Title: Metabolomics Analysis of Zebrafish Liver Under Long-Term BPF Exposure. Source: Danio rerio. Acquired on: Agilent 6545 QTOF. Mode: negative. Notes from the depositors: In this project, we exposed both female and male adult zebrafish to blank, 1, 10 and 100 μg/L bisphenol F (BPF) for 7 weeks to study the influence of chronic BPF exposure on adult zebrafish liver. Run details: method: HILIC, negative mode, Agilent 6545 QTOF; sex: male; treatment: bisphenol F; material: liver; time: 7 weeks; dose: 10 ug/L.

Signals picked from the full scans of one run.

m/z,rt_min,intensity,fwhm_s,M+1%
196.0,0.25,3.0e2,13,-
491.0,0.31,3.5e2,20,-
119.0,0.33,1.2e4,9,-
233.0,0.41,3.3e2,17,-
119.0,0.56,1.3e4,4,-
83.0,0.63,7.2e2,19,-
101.0,0.65,3.9e2,15,-
258.9,0.68,4.2e2,15,-
89.0,0.71,5.5e2,19,-
336.9,0.74,7.3e2,15,-
97.0,0.74,5.2e2,14,-
116.9,0.76,1.1e3,20,-
150.0,0.76,3.1e2,21,-
169.1,0.78,7.3e2,17,-
208.9,0.78,5.9e2,14,-
343.1,0.78,3.2e2,10,-
77.0,0.79,9.2e2,30,-
232.9,0.79,3.2e2,9,-
173.0,0.81,2.1e3,17,-
171.0,0.81,5.5e2,17,-
136.0,0.81,4.6e2,19,-
272.9,0.81,4.2e2,15,-
249.0,0.83,5.1e4,28,-
104.0,0.83,9.6e2,20,-
154.9,0.83,3.8e2,13,-
97.0,0.84,4.3e2,23,-
143.1,0.86,5.7e2,26,-
865.5,0.89,3.4e4,5,42
509.3,0.89,3.1e4,5,24
115.1,0.89,7.0e2,38,-
499.2,0.89,4.6e2,12,-
485.1,0.89,4.2e2,18,-
339.2,0.91,1.7e4,6,15
489.3,0.91,2.0e3,7,33
337.2,0.91,1.0e3,6,-
747.5,0.91,9.4e2,5,-
773.5,0.91,7.1e2,4,-
319.2,0.91,3.9e2,5,-
311.2,0.93,3.0e4,7,14
325.2,0.93,2.7e4,6,16
297.2,0.93,9.1e3,6,14
321.2,0.93,5.9e3,6,14
473.3,0.93,5.8e3,8,26
265.1,0.93,2.1e3,8,-
315.1,0.93,9.3e2,7,-
535.3,0.93,6.0e2,6,-
590.4,0.93,5.4e2,4,-
353.2,0.93,3.2e2,6,-
283.3,0.94,2.1e5,4,13
605.4,0.94,4.5e3,5,34
362.2,0.94,3.0e3,7,19
309.3,0.94,2.0e3,4,23
229.1,0.94,1.6e3,6,-
337.3,0.94,1.0e3,7,-
349.3,0.94,6.1e2,6,-
269.2,0.94,6.0e2,9,-
434.2,0.94,5.7e2,7,-
719.5,0.94,5.4e2,5,-
388.2,0.94,4.9e2,9,-
332.2,0.94,4.2e2,7,-
386.2,0.94,3.5e2,4,-
327.2,0.96,6.6e4,6,16
885.6,0.96,4.1e4,5,35
281.3,0.96,3.7e4,6,15
834.5,0.96,2.5e4,5,37
883.5,0.96,2.0e4,5,40
303.2,0.96,5.3e3,6,18
909.6,0.96,1.7e3,6,52
253.2,0.96,1.4e3,4,-
907.5,0.96,1.4e3,6,48
454.2,0.96,1.4e3,6,-
311.3,0.96,1.2e3,6,-
911.6,0.96,1.1e3,5,-
832.5,0.96,1.1e3,5,61
860.5,0.96,7.1e2,5,73
820.5,0.96,6.6e2,4,-
307.3,0.96,6.0e2,6,-
331.3,0.96,5.9e2,6,-
871.6,0.96,5.2e2,11,-
271.2,0.96,4.7e2,10,-
879.5,0.96,4.6e2,11,-
862.6,0.96,4.6e2,5,-
255.2,0.98,3.8e5,6,12
279.2,0.98,2.3e4,6,16
301.2,0.98,1.0e4,6,15
806.5,0.98,8.2e3,5,39
881.5,0.98,4.1e3,6,45
857.5,0.98,3.6e3,6,43
305.2,0.98,1.8e3,8,-
855.5,0.98,1.4e3,6,46
277.2,0.98,1.4e3,8,-
269.3,0.98,9.8e2,4,-
810.5,0.98,7.8e2,5,-
309.2,0.98,7.6e2,12,-
241.2,0.98,6.9e2,6,-
905.5,0.98,4.5e2,4,-
239.1,0.98,3.3e2,20,-
227.2,0.99,2.6e3,7,16
654.3,0.99,1.5e3,6,28
378.2,0.99,1.2e3,7,-
297.2,0.99,9.6e2,7,-
299.3,0.99,6.2e2,8,-
513.2,0.99,4.9e2,11,-
275.2,0.99,3.8e2,5,-
293.2,1.01,9.7e4,5,11
429.4,1.01,1.6e4,5,27
269.1,1.01,1.0e3,8,-
312.3,1.01,1.0e3,6,-
236.1,1.01,1.0e3,6,-
221.2,1.01,7.0e2,7,-
125.9,1.01,4.8e2,33,-
712.3,1.01,4.1e2,5,-
515.3,1.03,1.4e4,7,26
790.5,1.03,6.8e3,7,38
697.3,1.03,6.2e3,6,27
199.2,1.03,1.2e3,8,-
786.5,1.03,1.2e3,8,49
535.5,1.03,1.1e3,6,-
536.5,1.03,9.3e2,6,-
267.2,1.03,6.7e2,9,-
205.2,1.03,5.9e2,7,-
591.4,1.03,4.8e2,10,-
681.3,1.03,4.8e2,4,-
445.4,1.03,4.2e2,5,-
772.5,1.03,3.7e2,5,-
774.5,1.03,3.6e2,5,-
740.3,1.03,3.3e2,13,-
762.5,1.04,1.1e4,7,38
764.5,1.04,4.3e3,7,33
766.5,1.04,1.9e3,7,32
788.5,1.04,1.9e3,8,51
746.5,1.04,1.5e3,8,-
736.5,1.04,1.4e3,7,43
336.3,1.04,1.1e3,7,-
738.5,1.04,9.8e2,7,-
248.1,1.04,8.3e2,12,-
878.5,1.04,6.0e2,9,-
607.4,1.04,5.8e2,10,-
748.5,1.04,4.4e2,12,-
776.5,1.04,3.6e2,6,-
938.6,1.06,1.8e3,8,52
848.6,1.06,7.9e2,5,49
239.1,1.06,6.7e2,10,-
920.6,1.06,6.4e2,6,-
185.2,1.06,3.5e2,4,-
866.6,1.08,8.5e4,7,40
892.6,1.08,8.1e3,7,39
850.6,1.08,4.8e3,8,45
890.6,1.08,4.4e3,8,49
852.6,1.08,3.2e3,8,37
894.6,1.08,3.1e3,7,43
844.6,1.08,1.8e3,9,43
864.5,1.08,1.5e3,8,59
846.6,1.08,1.5e3,8,42
114.9,1.08,1.4e3,13,-
912.5,1.08,1.4e3,9,60
804.6,1.08,1.1e3,10,50
880.6,1.08,1.1e3,11,53
824.5,1.08,9.2e2,10,54
960.6,1.08,8.3e2,7,50
816.5,1.08,7.7e2,10,44
183.0,1.08,7.3e2,8,-
876.6,1.08,6.7e2,8,-
143.1,1.08,6.1e2,9,-
874.6,1.08,4.4e2,6,-
934.6,1.08,3.5e2,4,-
820.6,1.09,1.4e4,8,36
840.5,1.09,1.1e4,8,38
818.6,1.09,9.1e3,8,38
157.1,1.09,7.9e3,7,9
842.5,1.09,3.7e3,9,36
171.1,1.09,3.4e3,8,13
848.6,1.09,9.0e2,6,43
794.5,1.09,8.6e2,8,-
802.6,1.09,6.6e2,11,59
826.6,1.09,5.9e2,7,-
828.6,1.09,3.5e2,5,-
768.4,1.09,3.3e2,12,-
165.0,1.11,8.9e2,8,-
245.0,1.11,4.2e2,6,-
364.2,1.11,4.0e2,5,-
529.3,1.14,1.5e3,9,37
531.3,1.16,3.0e5,8,21
113.0,1.16,5.7e3,6,-
143.1,1.16,2.3e3,8,-
69.0,1.16,9.3e2,5,-
87.0,1.16,5.8e2,41,-
238.1,1.16,4.2e2,11,-
498.3,1.18,2.3e3,7,24
222.1,1.18,6.0e2,5,-
873.7,1.18,5.2e2,10,60
155.1,1.18,5.1e2,5,-
763.6,1.19,5.6e3,7,39
381.2,1.19,4.1e2,23,-
129.1,1.21,1.0e3,5,-
220.1,1.21,5.8e2,6,-
185.0,1.21,5.6e2,7,-
333.1,1.21,4.6e2,4,-
182.0,1.21,4.2e2,4,-
568.3,1.23,3.4e2,5,-
524.3,1.24,2.3e3,5,28
619.3,1.24,8.6e2,4,-
506.3,1.24,7.7e2,4,-
650.4,1.24,7.5e2,4,-
129.1,1.24,5.1e2,7,-
480.3,1.26,1.0e4,4,20
584.4,1.26,5.6e3,4,21
628.3,1.26,4.0e3,4,27
547.3,1.26,2.1e3,5,28
599.3,1.26,2.0e3,5,26
352.3,1.26,6.7e2,12,-
556.3,1.28,8.3e4,4,18
582.3,1.28,7.2e3,4,24
452.3,1.28,6.3e3,4,-
540.3,1.28,5.3e3,4,-
580.3,1.28,3.7e3,4,-
115.1,1.28,2.3e3,4,-
409.2,1.28,1.9e3,4,-
237.1,1.28,1.2e3,12,-
570.3,1.28,9.5e2,4,-
213.1,1.28,9.5e2,5,-
91.0,1.29,1.4e4,44,6
514.3,1.29,1.0e4,4,26
242.1,1.29,5.5e3,5,-
103.0,1.29,3.8e3,5,-
134.0,1.29,1.6e3,3,-
101.1,1.29,1.1e3,6,-
75.0,1.29,7.9e2,43,-
87.0,1.31,5.7e2,27,-
296.1,1.31,4.7e2,4,-
173.0,1.31,4.0e2,6,-
169.1,1.33,1.2e3,10,-
89.0,1.33,8.4e2,9,-
229.1,1.33,3.8e2,4,-
147.0,1.33,3.4e2,9,-
84.0,1.34,1.7e3,18,-
171.0,1.34,7.7e2,14,-
214.0,1.34,6.6e2,10,-
140.1,1.34,4.8e2,9,-
184.1,1.36,5.8e2,13,-
215.1,1.36,5.2e2,11,-
343.1,1.36,5.0e2,8,-
173.0,1.38,3.3e3,13,11
705.3,1.38,2.1e3,12,-
154.9,1.38,5.9e2,13,-
707.3,1.38,4.7e2,11,-
232.9,1.38,4.2e2,16,-
499.2,1.41,4.0e2,16,-
706.3,1.42,8.0e2,12,-
560.9,1.42,4.2e2,25,-
105.9,1.42,3.4e2,14,-
208.9,1.46,6.2e2,20,-
485.1,1.51,4.2e2,20,-
272.9,1.54,4.3e2,23,-
92.0,1.56,4.3e2,7,-
115.1,1.61,7.5e2,23,-
157.1,1.61,5.2e2,36,-
336.9,1.62,4.8e2,28,-
143.1,1.62,4.7e2,34,-
337.9,1.64,3.5e3,150,-
136.0,1.64,5.7e2,13,-
125.9,1.64,3.0e2,4,-
339.9,1.66,1.4e3,33,-
293.2,1.66,7.3e2,18,-
194.9,1.67,1.7e3,33,19
276.9,1.69,3.2e2,9,-
213.1,1.71,7.3e2,10,-
820.6,1.71,5.2e2,12,63
312.2,1.71,3.7e2,14,-
183.0,1.72,1.5e3,15,-
866.5,1.72,9.5e2,13,59
297.2,1.72,8.5e2,20,-
167.1,1.72,7.5e2,12,-
168.0,1.72,5.1e2,10,-
762.5,1.72,3.9e2,9,-
790.5,1.72,3.9e2,10,-
325.2,1.74,1.4e3,30,-
101.0,1.74,1.1e3,8,-
533.3,1.74,5.1e2,8,-
239.1,1.74,4.5e2,14,-
265.1,1.74,4.0e2,9,-
114.9,1.76,4.2e3,13,-
113.0,1.76,1.9e3,13,-
198.0,1.76,4.6e2,10,-
150.0,1.76,4.3e2,91,-
885.5,1.76,4.2e2,12,-
834.5,1.76,3.7e2,9,-
242.0,1.77,2.8e3,10,13
311.2,1.77,1.8e3,22,-
258.9,1.77,1.2e3,12,-
381.2,1.77,3.4e2,9,-
139.0,1.77,3.1e2,7,-
249.0,1.79,1.2e5,18,1
166.1,1.79,9.6e3,12,-
116.9,1.79,3.2e3,16,13
101.0,1.79,1.1e3,7,-
199.0,1.79,9.6e2,12,-
97.0,1.79,8.2e2,12,-
339.2,1.79,7.7e2,33,-
115.1,1.79,6.6e2,8,-
763.6,1.79,5.3e2,7,-
497.2,1.81,1.1e3,4,-
228.0,1.81,1.1e3,5,-
256.1,1.81,5.0e2,18,-
237.1,1.82,2.7e3,7,16
333.1,1.82,1.1e3,4,-
248.1,1.82,8.6e2,5,-
628.3,1.82,7.7e2,4,-
238.1,1.82,5.8e2,13,-
241.1,1.82,5.4e2,7,-
966.0,1.82,3.6e2,90,-
514.3,1.84,5.2e4,3,19
556.3,1.84,3.8e4,4,19
547.3,1.84,9.3e3,4,23
480.3,1.84,9.3e3,4,-
452.3,1.84,6.8e3,3,-
599.3,1.84,4.2e3,3,-
524.3,1.84,3.6e3,4,-
540.3,1.84,2.9e3,4,-
101.1,1.84,1.9e3,4,-
171.1,1.84,3.7e2,94,-
121.0,1.86,2.9e3,4,-
101.0,1.86,2.3e3,5,-
115.1,1.86,8.1e2,15,-
157.1,1.86,5.7e2,19,-
91.0,1.87,1.1e4,116,-
578.3,1.87,7.4e2,5,-
134.0,1.89,9.7e3,6,-
81.0,1.89,9.5e2,6,-
75.0,1.89,7.0e2,109,-
89.0,1.89,4.5e2,15,-
165.0,1.89,3.9e2,5,-
143.0,1.94,3.3e2,31,-
408.0,1.97,6.0e2,7,-
258.9,1.97,5.0e2,131,-
234.1,1.99,2.7e3,8,-
143.1,1.99,5.7e2,40,-
127.0,1.99,5.5e2,9,-
145.0,2.01,4.6e3,9,-
210.9,2.01,3.1e2,9,-
87.0,2.02,8.6e2,22,-
284.3,2.02,3.2e2,34,-
85.0,2.04,4.1e2,26,-
77.0,2.05,8.2e2,129,-
498.3,2.07,6.4e2,11,-
195.9,2.07,3.1e2,12,-
111.0,2.09,2.2e3,9,-
96.0,2.09,7.6e2,138,-
83.0,2.10,8.7e2,44,-
85.0,2.10,4.8e2,13,-
115.1,2.12,6.7e2,8,-
283.3,2.14,1.5e3,112,-
256.2,2.14,3.7e2,12,-
210.0,2.17,3.3e2,9,-
330.1,2.19,4.5e2,13,-
200.0,2.20,5.0e2,9,-
155.0,2.20,4.7e2,38,-
210.9,2.22,3.4e2,17,-
111.0,2.24,9.4e2,8,-
232.9,2.24,3.5e2,29,-
115.1,2.25,5.8e2,10,-
256.2,2.25,3.2e2,18,-
103.0,2.27,7.9e2,15,-
157.1,2.27,4.9e2,9,-
173.0,2.30,2.5e3,35,-
208.9,2.30,6.3e2,34,-
101.0,2.32,4.7e2,84,-
115.1,2.39,6.1e2,9,-
92.0,2.42,6.7e2,112,-
157.1,2.45,5.9e2,21,-
236.0,2.54,1.5e3,14,-
273.1,2.54,5.2e2,8,-
339.9,2.54,3.4e2,6,-
147.0,2.55,5.9e2,7,-
143.1,2.55,5.6e2,9,-
256.2,2.67,3.1e2,14,-
284.3,2.70,3.5e2,45,-
117.0,2.73,1.1e3,14,-
143.1,2.73,5.2e2,11,-
89.0,2.75,8.5e2,14,-
157.1,2.77,5.4e2,12,-
221.0,2.80,1.7e3,13,-
263.0,2.80,7.2e2,14,-
395.0,2.80,3.2e2,10,-
166.0,2.82,4.0e3,14,-
134.0,2.83,3.2e3,13,-
266.1,2.83,5.4e2,12,-
85.0,2.85,3.7e2,11,-
448.0,2.85,3.1e2,8,-
115.1,2.87,6.6e2,12,-
87.0,2.87,6.1e2,60,-
91.0,2.93,7.8e2,11,-
293.2,2.93,6.0e2,127,-
195.9,2.93,3.3e2,26,-
210.0,2.97,1.3e3,17,-
89.0,2.97,1.0e3,9,-
157.1,2.97,5.6e2,7,-
297.2,2.97,5.2e2,83,-
256.2,2.97,3.3e2,19,-
256.2,3.02,3.0e2,8,-
